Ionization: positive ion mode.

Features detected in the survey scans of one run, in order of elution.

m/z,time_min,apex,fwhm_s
101.013,14.48,1.2e1,4
947.519,14.49,4.2e1,8
512.232,14.49,3.4e1,13
780.321,14.49,2.2e1,8
501.220,14.49,2.0e1,5
578.195,14.49,6.1e1,13
511.224,14.49,5.3e1,10
182.967,14.49,4.3e1,5
639.126,14.49,3.5e1,14
484.274,14.49,2.9e1,8
290.611,14.50,6.3e1,9
506.251,14.50,5.9e1,8
433.241,14.50,3.2e1,9
782.303,14.50,1.2e1,6
538.673,14.51,1.5e1,7
521.219,14.52,2.1e1,5
503.223,14.52,2.1e1,6
145.959,14.52,2.0e1,5
763.452,14.52,1.4e1,7
352.323,14.53,6.1e1,4
367.193,14.54,3.9e1,3
291.614,14.54,3.3e1,5
271.595,14.54,2.3e1,10
284.918,14.54,2.2e1,4
291.113,14.54,2.1e1,4
1020.467,14.54,1.9e1,5
186.982,14.55,4.0e1,6
685.110,14.55,1.8e1,5
494.477,14.56,1.8e1,5
101.009,14.56,1.3e1,8
117.959,14.56,1.2e1,4
504.219,14.56,1.2e1,5
304.977,14.57,2.8e1,4
241.884,14.57,2.7e1,6
101.507,14.57,1.5e1,41
165.990,14.58,2.0e1,12
337.283,14.58,1.7e1,5
156.995,14.58,1.5e1,4
968.555,14.59,2.2e1,4
1021.474,14.60,3.9e1,4
269.097,14.60,3.2e1,3
536.190,14.60,3.1e1,6
528.346,14.60,1.3e1,4
184.989,14.60,6.7e1,5
100.013,14.60,2.4e1,4
503.231,14.60,1.7e1,4
154.968,14.60,1.5e1,3
239.238,14.60,1.5e1,3
245.882,14.61,1.6e1,3
967.558,14.62,4.3e1,5
538.187,14.63,3.9e1,7
155.004,14.63,1.4e1,4
304.968,14.64,2.9e1,4
520.492,14.64,1.3e1,6
113.018,14.65,2.7e1,5
578.197,14.65,2.3e1,7
540.685,14.65,1.2e1,5
542.198,14.65,5.2e1,8
243.889,14.65,4.2e1,8
145.954,14.65,2.5e1,11
158.966,14.65,2.3e1,4
682.165,14.65,1.4e1,4
512.726,14.65,1.2e1,5
485.286,14.66,6.7e1,4
291.617,14.66,2.9e1,4
321.196,14.67,2.2e1,4
184.988,14.68,7.1e1,3
352.321,14.68,4.5e1,5
968.566,14.68,2.1e1,3
522.505,14.68,1.9e1,3
618.409,14.68,1.5e1,5
292.617,14.68,1.4e1,4
636.296,14.69,5.9e1,3
724.376,14.69,5.2e1,4
186.985,14.69,3.7e1,4
389.141,14.69,2.4e1,3
739.212,14.69,2.3e1,2
312.269,14.69,2.3e1,2
368.624,14.69,2.2e1,4
624.319,14.69,1.5e1,3
367.628,14.70,6.0e1,3
388.141,14.70,5.0e1,2
497.308,14.70,4.4e1,4
241.887,14.70,3.8e1,9
588.247,14.70,3.3e1,4
508.276,14.70,2.7e1,3
639.131,14.70,2.3e1,3
989.514,14.70,1.2e1,5
880.180,14.70,1.2e1,3
683.372,14.71,6.9e1,3
182.963,14.71,5.9e1,12
727.478,14.71,4.5e1,4
721.376,14.71,4.4e1,4
580.220,14.71,3.9e1,6
625.331,14.71,2.6e1,3
584.460,14.71,2.2e1,7
453.790,14.71,1.4e1,5
617.420,14.71,6.7e1,6
530.383,14.71,6.4e1,6
486.287,14.71,3.0e1,7
713.207,14.71,2.1e1,4
384.177,14.71,1.9e1,8
747.413,14.71,1.6e1,4
290.615,14.71,1.5e1,4
1024.493,14.71,1.5e1,4
616.407,14.72,6.3e1,14
468.279,14.72,4.9e1,14
633.415,14.72,4.2e1,6
754.505,14.72,3.0e1,4
144.981,14.72,2.1e1,4
715.199,14.72,1.6e1,5
600.412,14.73,4.9e1,5
383.197,14.73,3.0e1,5
582.224,14.73,2.9e1,6
383.684,14.73,2.0e1,5
354.340,14.74,3.7e1,3
580.594,14.74,1.8e1,5
550.537,14.74,1.6e1,5
625.320,14.75,2.6e1,4
740.513,14.75,2.1e1,4
545.186,14.75,1.9e1,4
154.981,14.75,1.8e1,4
1027.446,14.75,1.5e1,4
482.470,14.75,1.5e1,9
486.295,14.76,3.8e1,5
1025.473,14.76,3.5e1,11
239.239,14.76,2.6e1,4
967.553,14.76,2.4e1,4
514.250,14.76,1.5e1,4
291.619,14.76,3.7e1,16
564.549,14.76,1.6e1,5
927.236,14.76,1.3e1,4
512.732,14.76,1.2e1,7
688.130,14.76,1.2e1,6
113.964,14.77,3.2e1,16
534.490,14.77,1.5e1,7
304.976,14.78,4.9e1,7
967.532,14.78,2.9e1,3
383.189,14.78,2.6e1,5
513.233,14.78,2.6e1,6
315.283,14.79,3.1e1,5
682.146,14.79,2.4e1,5
540.448,14.79,1.9e1,8
338.338,14.79,1.5e1,7
747.397,14.79,1.5e1,5
971.573,14.79,1.4e1,3
292.613,14.79,1.4e1,3
620.621,14.79,1.2e1,4
539.714,14.79,1.2e1,3
497.309,14.80,3.2e1,5
604.579,14.80,1.4e1,6
582.239,14.81,3.3e1,6
691.430,14.81,3.0e1,9
584.233,14.81,1.6e1,5
186.985,14.82,3.2e1,4
992.558,14.82,1.2e1,4
622.620,14.82,1.2e1,3
239.240,14.82,3.0e1,2
687.129,14.82,2.7e1,3
740.492,14.82,1.9e1,4
482.466,14.82,1.8e1,4
512.243,14.82,1.6e1,4
518.473,14.82,1.5e1,3
112.088,14.82,1.2e1,7
354.338,14.83,6.9e1,3
300.976,14.83,6.4e1,10
540.203,14.83,5.0e1,16
727.490,14.83,4.2e1,7
682.163,14.83,2.6e1,4
284.916,14.83,2.1e1,6
384.182,14.83,1.7e1,5
292.116,14.83,1.3e1,4
452.402,14.83,1.2e1,8
969.571,14.84,6.8e1,11
447.246,14.84,5.5e1,3
466.268,14.84,2.2e1,4
1024.475,14.84,2.1e1,7
538.524,14.84,2.0e1,3
480.459,14.84,2.0e1,5
542.200,14.85,6.2e1,4
223.991,14.85,3.9e1,6
144.984,14.85,2.1e1,4
344.007,14.85,1.5e1,5
109.103,14.85,1.4e1,10
508.276,14.86,5.4e1,25
991.563,14.86,3.0e1,13
138.976,14.86,1.9e1,10
158.962,14.87,2.5e1,3
641.129,14.87,2.4e1,13
562.536,14.87,1.6e1,2
578.567,14.87,2.0e1,8
531.376,14.87,1.5e1,6
550.533,14.88,2.0e1,5
492.446,14.88,1.6e1,5
243.887,14.89,6.3e1,12
182.966,14.89,5.9e1,5
538.197,14.89,3.6e1,4
582.233,14.89,3.0e1,6
520.479,14.89,2.2e1,3
1027.475,14.89,1.6e1,3
689.136,14.89,1.5e1,3
516.331,14.89,1.4e1,5
100.960,14.89,1.4e1,4
506.463,14.90,2.4e1,3
687.149,14.90,1.7e1,5
534.501,14.91,1.8e1,3
588.547,14.91,1.5e1,7
608.631,14.91,1.5e1,5
546.211,14.91,1.4e1,13
564.311,14.91,1.3e1,2
223.987,14.92,3.9e1,5
239.241,14.92,3.9e1,5
482.465,14.92,2.1e1,3
554.546,14.92,1.4e1,3
538.205,14.93,3.7e1,7
239.236,14.93,3.3e1,11
622.618,14.93,1.5e1,5
560.520,14.93,1.3e1,6
313.901,14.93,1.2e1,4
1025.485,14.93,2.4e1,5
540.721,14.93,1.3e1,4
602.555,14.94,1.4e1,3
271.108,14.94,1.4e1,5
543.205,14.95,7.2e1,6
304.974,14.95,3.6e1,4
582.214,14.95,3.4e1,5
480.448,14.95,2.1e1,4
114.017,14.96,1.9e1,12
1027.456,14.96,1.3e1,6
530.462,14.96,1.2e1,2
223.995,14.97,5.2e1,4
542.203,14.97,4.2e1,5
616.419,14.97,3.6e1,7
453.785,14.97,2.6e1,8
486.287,14.97,2.3e1,7
513.237,14.97,1.9e1,6
682.157,14.98,2.7e1,5
633.609,14.98,1.2e1,4
241.885,14.98,6.1e1,12
566.560,14.98,2.2e1,8
522.497,14.99,3.1e1,5
581.219,15.00,2.4e1,4
315.290,15.00,1.5e1,4
927.253,15.00,1.3e1,6
550.520,15.01,2.7e1,4
534.499,15.01,2.4e1,5
505.263,15.01,2.1e1,4
563.540,15.01,1.5e1,4
376.319,15.02,6.7e1,3
141.985,15.02,6.6e1,2
649.416,15.02,1.4e1,5
282.281,15.03,7.4e1,8
494.463,15.03,2.4e1,6
447.253,15.03,2.3e1,4
524.511,15.03,2.1e1,6
340.166,15.04,4.0e1,6
281.249,15.04,3.5e1,3
617.418,15.04,3.3e1,4
538.524,15.04,2.5e1,7
270.076,15.04,2.3e1,5
582.229,15.04,2.2e1,4
790.528,15.04,2.1e1,2
492.459,15.04,1.5e1,5
304.974,15.05,2.6e1,5
538.199,15.05,2.3e1,5
313.908,15.05,2.3e1,7
544.475,15.05,1.6e1,5
687.136,15.05,1.5e1,8
682.150,15.06,2.6e1,4
544.211,15.06,1.6e1,6
376.316,15.07,4.5e1,3
496.463,15.07,2.6e1,5
117.963,15.07,2.0e1,7
158.969,15.08,3.2e1,4
520.492,15.08,2.3e1,5
602.555,15.08,1.5e1,4
1023.488,15.08,1.2e1,5
145.959,15.09,5.0e1,20
715.200,15.09,1.6e1,3
569.572,15.09,1.5e1,7
577.542,15.09,1.2e1,4
140.996,15.09,7.2e1,13
608.600,15.09,2.1e1,7
102.128,15.09,1.5e1,9
100.013,15.10,6.8e1,45
639.150,15.10,1.9e1,8
103.961,15.10,1.4e1,6
560.510,15.11,2.0e1,4
735.447,15.11,1.7e1,5
429.324,15.11,1.2e1,4
508.480,15.12,2.8e1,5
156.993,15.12,2.3e1,10
565.544,15.12,1.4e1,5
125.975,15.12,1.4e1,6
633.608,15.12,1.3e1,5
284.908,15.13,3.3e1,7
538.535,15.13,3.0e1,6
606.596,15.13,2.4e1,5
482.456,15.13,2.3e1,3
480.429,15.13,2.0e1,4
568.574,15.13,2.0e1,5
109.020,15.13,1.8e1,5
115.968,15.14,6.7e1,19
538.528,15.15,2.8e1,9
524.520,15.15,2.7e1,7
537.520,15.15,1.7e1,5
733.454,15.15,1.6e1,4
518.475,15.15,1.5e1,4
138.980,15.15,4.5e1,8
522.503,15.15,2.9e1,5
239.235,15.15,2.4e1,5
552.558,15.16,3.7e1,7
167.991,15.16,2.5e1,5
100.958,15.16,2.5e1,8
178.989,15.16,2.2e1,7
190.002,15.16,1.4e1,4
142.991,15.17,4.0e1,11
546.496,15.17,2.1e1,7
542.209,15.17,1.9e1,6
258.904,15.17,1.7e1,5
623.630,15.17,1.6e1,4
616.554,15.17,1.5e1,5
534.502,15.18,3.3e1,8
548.510,15.18,2.9e1,10
117.961,15.18,2.8e1,9
608.621,15.18,2.4e1,4
636.619,15.18,1.8e1,5
300.977,15.18,1.6e1,4
634.620,15.18,1.6e1,5
470.474,15.18,1.6e1,5
380.345,15.18,1.2e1,5
124.965,15.19,2.0e1,9
480.449,15.19,1.7e1,3
113.517,15.19,1.5e1,9
102.508,15.19,1.2e1,13
592.575,15.20,2.4e1,17
576.546,15.20,2.2e1,5
163.991,15.20,2.9e1,5
658.615,15.20,1.4e1,4
122.968,15.20,1.3e1,4
111.280,15.20,1.3e1,8
114.017,15.21,3.1e1,27
506.480,15.21,2.0e1,4
381.214,15.22,3.8e1,3
494.803,15.22,3.1e1,5
146.980,15.22,2.7e1,16
577.560,15.22,1.4e1,4
619.615,15.22,1.2e1,4
600.416,15.23,6.8e1,4
617.419,15.23,6.3e1,4
616.415,15.23,3.4e1,8
633.414,15.23,3.3e1,2
582.608,15.23,2.5e1,5
543.217,15.23,2.3e1,6
246.872,15.23,1.8e1,9
103.962,15.23,1.6e1,5
599.405,15.24,5.5e1,3
137.968,15.24,2.9e1,11
522.505,15.24,2.9e1,3
622.630,15.24,2.1e1,6
602.572,15.24,1.8e1,8
498.497,15.24,1.6e1,5
539.536,15.24,1.3e1,6
207.016,15.24,1.3e1,3
165.991,15.25,5.9e1,27
110.521,15.25,2.2e1,10
634.602,15.25,1.7e1,6
662.653,15.25,1.7e1,5
553.563,15.25,1.6e1,4
109.020,15.25,1.2e1,6
564.550,15.26,4.2e1,4
169.982,15.26,1.3e1,5
138.979,15.26,5.8e1,12
158.963,15.26,3.9e1,10
100.961,15.26,2.9e1,5
482.480,15.26,1.8e1,4
604.579,15.27,2.4e1,8
616.594,15.27,1.6e1,5
492.462,15.27,1.5e1,3
101.509,15.28,4.9e1,34
286.906,15.28,2.4e1,7
485.288,15.28,2.0e1,7
525.533,15.28,1.5e1,3
124.970,15.28,1.4e1,5
186.982,15.29,6.9e1,5
241.885,15.29,5.9e1,19
101.511,15.29,3.8e1,11
154.981,15.29,3.8e1,5
829.507,15.29,3.6e1,7
541.204,15.29,3.5e1,5
534.502,15.29,3.4e1,7
670.628,15.29,1.4e1,5
115.967,15.30,6.0e1,21
163.991,15.30,3.7e1,4
505.261,15.30,1.5e1,5
579.556,15.30,1.2e1,3
111.277,15.30,1.2e1,4
550.536,15.31,3.8e1,8
553.537,15.31,1.9e1,2
101.968,15.31,1.6e1,6
